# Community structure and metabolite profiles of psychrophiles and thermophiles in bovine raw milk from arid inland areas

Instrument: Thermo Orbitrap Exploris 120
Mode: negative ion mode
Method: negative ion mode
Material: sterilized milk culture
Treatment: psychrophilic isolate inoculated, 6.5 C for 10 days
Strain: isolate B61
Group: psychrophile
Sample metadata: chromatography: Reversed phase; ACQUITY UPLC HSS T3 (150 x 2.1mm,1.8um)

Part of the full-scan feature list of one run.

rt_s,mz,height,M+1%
39,392.807,9.9e4,-
39,395.805,9.6e4,-
39,397.805,7.5e4,-
39,394.805,6.5e4,-
39,348.903,4.3e4,-
39,214.859,4.3e4,-
39,330.892,2.7e4,-
39,274.872,2.3e4,-
39,218.905,1.9e4,-
39,374.807,1.7e4,-
39,289.024,1.5e4,-
39,300.862,1.3e4,-
39,260.874,1.3e4,-
39,272.922,1.3e4,-
40,354.061,1.6e5,-
40,320.828,1.5e5,-
40,318.827,1.1e5,-
40,234.062,9.8e4,-
40,314.829,8.3e4,-
40,319.828,6.5e4,-
40,316.827,6.0e4,-
40,322.831,5.1e4,-
40,333.805,5.0e4,-
40,254.911,3.2e4,-
40,332.030,3.1e4,-
40,332.804,2.9e4,-
40,456.809,2.9e4,-
40,335.805,2.8e4,-
40,338.807,2.0e4,-
40,180.913,1.9e4,-
40,271.925,1.8e4,-
40,408.784,1.6e4,-
40,190.036,1.6e4,-
40,374.899,1.4e4,-
40,255.968,1.3e4,-
40,354.881,1.3e4,-
40,216.910,1.7e5,-
40,196.923,1.6e5,-
40,275.817,1.4e5,-
40,114.934,1.3e5,-
40,200.986,1.2e5,-
40,317.828,9.1e4,-
40,182.997,9.0e4,-
40,152.986,8.0e4,-
40,260.840,7.9e4,-
40,330.842,7.6e4,-
40,195.860,7.4e4,-
40,290.840,7.3e4,-
40,197.886,6.7e4,15
40,336.806,6.4e4,-
40,336.859,6.3e4,-
40,117.020,6.3e4,-
40,261.836,5.2e4,-
40,191.020,5.0e4,-
40,292.837,5.0e4,-
40,330.807,4.3e4,-
40,176.934,4.2e4,-
40,212.863,3.8e4,-
40,210.883,3.4e4,-
40,274.863,3.3e4,-
40,175.937,3.2e4,-
40,450.791,3.1e4,-
40,257.845,2.9e4,-
40,276.842,2.8e4,-
40,278.880,2.8e4,-
40,314.877,2.8e4,-
40,195.927,2.6e4,-
40,350.808,2.6e4,-
40,368.817,2.5e4,-
40,204.052,2.4e4,-
40,348.814,2.2e4,-
40,225.008,2.1e4,-
40,177.888,2.0e4,-
40,276.817,1.8e4,-
40,370.898,1.8e4,-
40,167.002,1.6e4,-
40,212.981,1.6e4,-
40,180.981,1.4e4,-
40,218.944,5.3e4,-
40,154.966,4.8e4,-
40,180.883,4.2e4,-
40,253.914,3.5e4,22
40,251.868,3.0e4,-
40,172.939,3.0e4,-
40,370.039,2.6e4,-
40,198.881,2.4e4,-
40,113.937,2.4e4,-
40,277.813,2.1e4,-
40,226.918,2.0e4,-
40,198.992,1.9e4,-
40,164.948,1.6e4,-
40,272.829,1.6e4,-
40,176.917,1.4e4,-
40,257.860,1.4e4,-
40,335.925,1.3e4,-
41,192.894,1.6e5,-
41,311.856,9.5e4,-
41,209.013,6.9e4,-
41,186.954,2.7e4,-
41,373.808,2.6e4,-
41,210.992,2.1e4,-
41,238.891,2.0e4,-
41,368.897,1.9e4,-
41,248.900,1.8e4,-
41,243.018,1.8e4,-
41,271.991,1.7e4,-
41,195.992,1.3e4,-
41,298.880,1.3e4,-
41,186.041,1.3e4,-
41,309.856,1.6e5,-
41,306.857,1.4e5,-
41,308.855,9.6e4,-
41,394.868,4.5e4,-
41,224.866,2.2e4,-
41,239.023,1.8e4,-
41,414.782,1.8e4,-
41,367.898,1.7e4,-
41,412.781,1.6e4,-
41,452.877,1.6e4,-
41,227.023,1.5e4,-
41,223.028,1.3e4,-
41,310.855,1.6e5,-
41,133.014,8.4e4,-
41,376.857,4.4e4,36
41,171.911,3.7e4,-
41,413.925,2.9e4,-
41,392.913,2.1e4,-
41,356.882,1.7e4,-
41,364.899,1.6e4,-
41,202.915,1.6e4,-
41,327.109,1.5e4,-
42,147.030,1.2e5,-
42,390.833,8.0e4,-
42,388.832,6.3e4,-
42,387.833,4.5e4,-
42,384.835,4.3e4,-
42,389.833,4.2e4,-
42,392.835,4.1e4,-
42,232.046,3.3e4,-
42,386.832,2.8e4,-
42,290.982,2.1e4,-
42,195.915,2.1e4,-
42,315.936,1.9e4,-
42,368.918,1.8e4,-
42,390.881,1.7e4,-
42,262.953,1.6e4,-
42,246.062,1.6e4,-
42,172.958,1.9e5,-
42,273.891,1.9e5,-
42,350.861,1.3e5,-
42,218.963,4.7e4,-
42,318.848,3.6e4,-
42,351.860,3.2e4,-
42,269.028,2.8e4,-
42,318.936,2.8e4,-
42,373.007,2.8e4,-
42,398.762,2.7e4,-
42,316.847,2.3e4,-
42,397.763,2.2e4,-
42,399.763,2.1e4,-
42,351.870,2.1e4,-
42,491.902,2.1e4,-
42,315.849,2.0e4,-
42,489.902,1.8e4,-
42,235.954,1.8e4,-
42,343.067,1.5e4,-
42,394.765,1.5e4,-
42,317.849,1.4e4,-
42,320.850,1.4e4,-
42,471.891,1.3e4,-
42,347.011,1.6e5,16
42,111.020,6.6e4,-
42,400.763,3.2e4,-
42,255.881,3.1e4,-
42,492.902,2.7e4,-
42,428.838,2.5e4,-
42,583.129,2.1e4,-
42,490.901,2.0e4,-
42,474.891,1.8e4,-
42,486.902,1.8e4,-
42,472.891,1.4e4,-
42,396.763,1.4e4,-
42,410.924,2.5e4,-
43,213.880,2.0e5,-
43,255.822,1.1e5,-
43,257.819,1.1e5,-
43,128.035,1.0e5,-
43,177.903,9.5e4,-
43,129.019,7.5e4,-
43,396.913,7.4e4,-
43,393.914,4.4e4,-
43,395.914,3.2e4,-
43,408.925,3.1e4,-
43,398.916,2.7e4,-
43,316.935,1.6e4,-
43,503.129,2.0e5,21
43,212.104,1.7e5,-
43,197.022,1.6e5,-
43,129.056,1.5e5,-
43,199.805,1.4e5,-
